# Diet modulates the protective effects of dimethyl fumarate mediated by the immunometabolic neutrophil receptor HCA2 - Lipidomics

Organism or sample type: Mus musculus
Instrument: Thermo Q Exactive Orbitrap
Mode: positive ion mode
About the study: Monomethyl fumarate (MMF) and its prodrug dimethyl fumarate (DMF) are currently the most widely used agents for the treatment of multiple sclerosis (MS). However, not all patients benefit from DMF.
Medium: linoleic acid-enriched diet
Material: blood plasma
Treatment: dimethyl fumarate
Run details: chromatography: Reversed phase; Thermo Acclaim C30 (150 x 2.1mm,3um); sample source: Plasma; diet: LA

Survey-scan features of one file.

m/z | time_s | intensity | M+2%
767.789 | 71 | 6.0e6 | -
795.967 | 72 | 1.1e7 | -
774.456 | 72 | 1.0e7 | -
892.532 | 72 | 6.7e6 | -
1150.671 | 72 | 6.1e6 | -
498.306 | 72 | 5.6e6 | -
851.485 | 72 | 5.1e6 | -
914.544 | 72 | 5.0e6 | -
1106.646 | 72 | 4.3e6 | -
507.307 | 72 | 3.8e6 | -
936.558 | 72 | 3.0e6 | -
558.659 | 74 | 9.5e6 | -
674.881 | 74 | 9.3e6 | -
807.458 | 74 | 8.9e6 | -
652.869 | 74 | 8.2e6 | -
525.284 | 74 | 7.6e6 | -
682.868 | 74 | 6.8e6 | -
437.232 | 74 | 6.6e6 | -
881.486 | 74 | 5.7e6 | -
529.308 | 74 | 5.7e6 | -
836.958 | 74 | 5.6e6 | -
1551.856 | 74 | 5.5e6 | -
828.971 | 74 | 5.5e6 | -
858.972 | 74 | 5.4e6 | -
661.358 | 74 | 4.9e6 | -
569.310 | 74 | 4.8e6 | -
732.409 | 74 | 4.3e6 | -
780.453 | 74 | 3.9e6 | -
872.999 | 74 | 3.3e6 | -
792.933 | 76 | 1.1e7 | -
1419.779 | 76 | 1.1e7 | -
704.881 | 76 | 1.0e7 | -
481.258 | 76 | 6.3e6 | -
631.357 | 76 | 5.7e6 | -
994.530 | 76 | 5.5e6 | -
1127.574 | 76 | 4.9e6 | -
514.967 | 76 | 4.7e6 | -
578.659 | 76 | 4.2e6 | -
873.460 | 76 | 4.0e6 | -
1331.728 | 77 | 1.2e7 | -
891.448 | 77 | 1.2e7 | -
1243.677 | 77 | 1.1e7 | -
1463.805 | 77 | 1.1e7 | -
1375.755 | 77 | 1.1e7 | -
814.946 | 77 | 1.1e7 | -
619.307 | 77 | 1.1e7 | -
1199.653 | 77 | 9.3e6 | -
964.029 | 77 | 9.3e6 | -
671.319 | 77 | 9.2e6 | -
589.307 | 77 | 9.2e6 | -
1347.701 | 77 | 9.1e6 | -
1155.625 | 77 | 8.9e6 | -
913.462 | 77 | 8.7e6 | -
935.475 | 77 | 7.2e6 | -
1435.753 | 77 | 7.2e6 | -
1111.599 | 77 | 7.0e6 | -
1303.675 | 77 | 6.7e6 | -
1507.832 | 77 | 6.5e6 | -
649.306 | 77 | 6.3e6 | -
785.409 | 77 | 6.0e6 | -
1259.650 | 77 | 5.9e6 | -
1523.803 | 77 | 4.9e6 | -
1479.776 | 77 | 4.2e6 | -
1567.829 | 77 | 3.8e6 | -
801.381 | 77 | 3.8e6 | -
609.344 | 77 | 3.5e6 | -
549.643 | 77 | 3.3e6 | -
305.154 | 80 | 7.7e6 | -
1171.600 | 80 | 6.4e6 | -
1215.625 | 80 | 6.3e6 | -
1391.727 | 80 | 6.0e6 | -
597.294 | 80 | 5.0e6 | -
727.896 | 80 | 3.7e6 | -
749.911 | 82 | 4.7e6 | -
527.992 | 85 | 4.5e6 | -
512.983 | 85 | 3.8e6 | -
353.025 | 85 | 2.4e6 | -
315.077 | 87 | 6.9e6 | -
331.042 | 87 | 5.3e6 | -
293.096 | 87 | 4.2e6 | -
253.099 | 87 | 3.1e6 | -
254.092 | 87 | 1.4e6 | -
471.185 | 91 | 7.1e6 | -
302.017 | 91 | 1.0e6 | -
369.261 | 91 | 6.1e5 | -
504.168 | 94 | 7.9e6 | -
427.264 | 94 | 7.5e6 | 3
443.237 | 94 | 3.3e6 | -
321.240 | 94 | 1.2e6 | -
279.091 | 94 | 7.8e5 | -
250.176 | 94 | 6.7e5 | -
295.225 | 94 | 5.6e5 | -
776.997 | 94 | 3.9e5 | -
361.232 | 94 | 3.9e5 | -
673.112 | 94 | 3.8e5 | -
909.074 | 94 | 3.4e5 | -
667.096 | 94 | 3.3e5 | -
500.175 | 94 | 2.7e5 | -
821.526 | 94 | 2.5e5 | -
425.248 | 94 | 2.2e5 | -
501.286 | 96 | 3.6e6 | -
512.331 | 96 | 2.1e6 | -
353.227 | 96 | 2.0e6 | -
389.155 | 96 | 1.0e6 | -
302.148 | 96 | 1.0e6 | -
405.128 | 96 | 6.3e5 | -
485.164 | 96 | 4.5e5 | -
317.054 | 96 | 4.1e5 | -
350.147 | 96 | 3.6e5 | -
611.727 | 96 | 3.2e5 | -
369.201 | 98 | 1.1e6 | -
439.275 | 98 | 1.0e6 | -
289.105 | 98 | 1.0e6 | -
647.295 | 98 | 3.5e5 | -
552.327 | 98 | 3.1e5 | -
651.129 | 98 | 2.3e5 | -
310.233 | 98 | 2.2e5 | -
518.320 | 98 | 2.2e5 | -
888.068 | 98 | 2.1e5 | -
874.538 | 98 | 2.0e5 | -
471.264 | 100 | 6.5e5 | -
435.211 | 100 | 4.8e5 | -
264.194 | 100 | 3.5e5 | -
816.510 | 100 | 3.1e5 | -
469.274 | 100 | 2.4e5 | -
584.330 | 100 | 2.4e5 | -
777.499 | 100 | 2.1e5 | -
333.165 | 100 | 1.9e5 | -
316.164 | 102 | 8.7e5 | -
538.347 | 102 | 7.8e5 | -
754.476 | 102 | 5.6e5 | -
301.096 | 102 | 5.2e5 | -
453.164 | 102 | 3.4e5 | -
349.139 | 102 | 3.4e5 | -
256.298 | 102 | 3.3e5 | -
303.121 | 102 | 3.1e5 | -
415.209 | 102 | 2.2e5 | -
741.992 | 102 | 2.0e5 | -
344.277 | 104 | 2.8e6 | -
542.319 | 104 | 4.2e5 | -
877.554 | 104 | 3.0e5 | -
629.148 | 104 | 2.5e5 | -
445.230 | 104 | 2.3e5 | -
812.018 | 104 | 2.1e5 | -
368.277 | 104 | 2.0e5 | -
437.190 | 104 | 1.9e5 | -
409.253 | 106 | 1.9e6 | -
425.227 | 106 | 1.8e6 | -
769.445 | 106 | 3.6e5 | -
343.293 | 106 | 3.6e5 | -
365.275 | 106 | 2.4e5 | -
705.048 | 106 | 2.0e5 | -
900.068 | 106 | 2.0e5 | -
422.264 | 108 | 1.4e6 | -
753.472 | 108 | 7.1e5 | -
833.529 | 108 | 3.1e5 | -
698.025 | 108 | 3.0e5 | -
880.541 | 108 | 2.7e5 | -
582.313 | 108 | 2.7e5 | -
635.154 | 108 | 2.6e5 | -
351.250 | 108 | 2.5e5 | -
720.009 | 108 | 2.5e5 | -
856.043 | 108 | 2.5e5 | -
922.588 | 108 | 2.5e5 | -
561.334 | 108 | 2.4e5 | -
934.580 | 108 | 2.3e5 | -
1444.719 | 108 | 2.0e5 | -
549.332 | 108 | 2.0e5 | -
358.293 | 108 | 2.0e5 | -
726.023 | 108 | 2.0e5 | -
462.256 | 109 | 9.6e6 | 3
478.230 | 109 | 4.7e6 | 8
403.183 | 109 | 7.9e5 | -
484.300 | 109 | 5.4e5 | -
388.303 | 109 | 3.3e5 | -
411.269 | 109 | 2.8e5 | -
682.059 | 109 | 2.0e5 | -
635.408 | 109 | 1.9e5 | -
367.243 | 109 | 1.8e5 | -
540.362 | 111 | 6.5e5 | -
665.096 | 111 | 3.1e5 | -
921.580 | 111 | 2.4e5 | -
636.161 | 111 | 2.3e5 | -
394.292 | 111 | 2.0e5 | -
650.755 | 111 | 2.0e5 | -
901.580 | 111 | 2.0e5 | -
845.859 | 111 | 1.9e5 | -
655.272 | 112 | 2.2e5 | -
856.549 | 114 | 4.1e5 | -
337.232 | 114 | 2.3e5 | -
370.292 | 115 | 1.6e6 | -
466.289 | 115 | 1.0e6 | -
534.315 | 115 | 5.2e5 | -
471.264 | 115 | 3.5e5 | -
680.439 | 115 | 3.2e5 | -
606.394 | 115 | 1.9e5 | -
335.216 | 117 | 2.2e6 | -
351.190 | 117 | 1.6e6 | 6
834.536 | 117 | 3.8e5 | -
878.562 | 117 | 3.8e5 | -
